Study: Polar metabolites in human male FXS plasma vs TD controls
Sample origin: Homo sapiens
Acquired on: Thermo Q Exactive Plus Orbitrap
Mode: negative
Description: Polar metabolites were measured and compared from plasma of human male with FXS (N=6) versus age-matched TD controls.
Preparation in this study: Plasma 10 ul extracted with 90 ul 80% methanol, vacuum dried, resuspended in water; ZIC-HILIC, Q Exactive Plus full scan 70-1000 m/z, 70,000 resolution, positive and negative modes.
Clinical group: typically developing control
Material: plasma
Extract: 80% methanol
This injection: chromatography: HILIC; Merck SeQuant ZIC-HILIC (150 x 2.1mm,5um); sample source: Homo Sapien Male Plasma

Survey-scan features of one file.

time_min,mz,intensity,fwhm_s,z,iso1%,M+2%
6.51,137.023,8.2e4,21,-,-,-
6.51,172.051,8.0e4,13,-,-,-
6.51,182.046,7.9e4,14,-,-,-
6.51,218.068,7.7e4,11,-,-,-
6.51,139.039,7.6e4,24,-,-,-
6.51,212.057,7.4e4,26,-,-,-
6.51,220.083,6.8e4,5,-,-,-
6.51,141.066,6.6e4,21,-,-,-
6.51,78.973,6.5e4,21,-,-,-
6.54,294.888,2.1e5,23,-,-,-
6.54,312.899,1.1e5,30,-,-,-
6.56,216.033,5.3e5,16,-,-,-
6.56,94.991,1.1e5,11,-,-,-
6.56,95.009,6.8e4,6,-,-,-
6.59,117.054,9.8e4,56,-,-,-
6.59,289.063,8.1e4,20,1,12,-
6.61,115.058,5.4e5,6,-,-,-
6.61,105.018,4.1e5,6,-,-,-
6.61,445.154,1.1e5,14,1,23,-
6.61,138.055,6.6e4,6,-,-,-
6.63,251.101,1.5e5,8,-,-,-
6.63,313.003,1.1e5,20,-,-,-
6.63,99.044,9.8e4,87,-,-,-
6.63,168.049,7.7e4,10,-,-,-
6.63,94.949,7.4e4,20,-,-,-
6.66,138.022,4.2e5,11,-,-,-
6.66,156.066,7.1e4,24,-,-,-
6.66,221.067,6.9e4,7,-,-,-
6.68,288.022,8.0e5,13,-,-,-
6.68,191.055,4.4e5,16,-,-,-
6.68,89.013,1.8e5,19,-,-,-
6.68,169.051,1.6e5,6,-,-,-
6.68,158.035,1.5e5,7,-,-,-
6.68,204.088,1.5e5,16,-,-,-
6.68,201.089,1.3e5,6,-,-,-
6.68,213.078,1.3e5,9,-,-,-
6.68,185.046,1.3e5,7,-,-,-
6.68,203.057,1.2e5,14,-,-,-
6.68,114.017,1.2e5,9,-,-,-
6.68,217.108,9.4e4,17,-,-,-
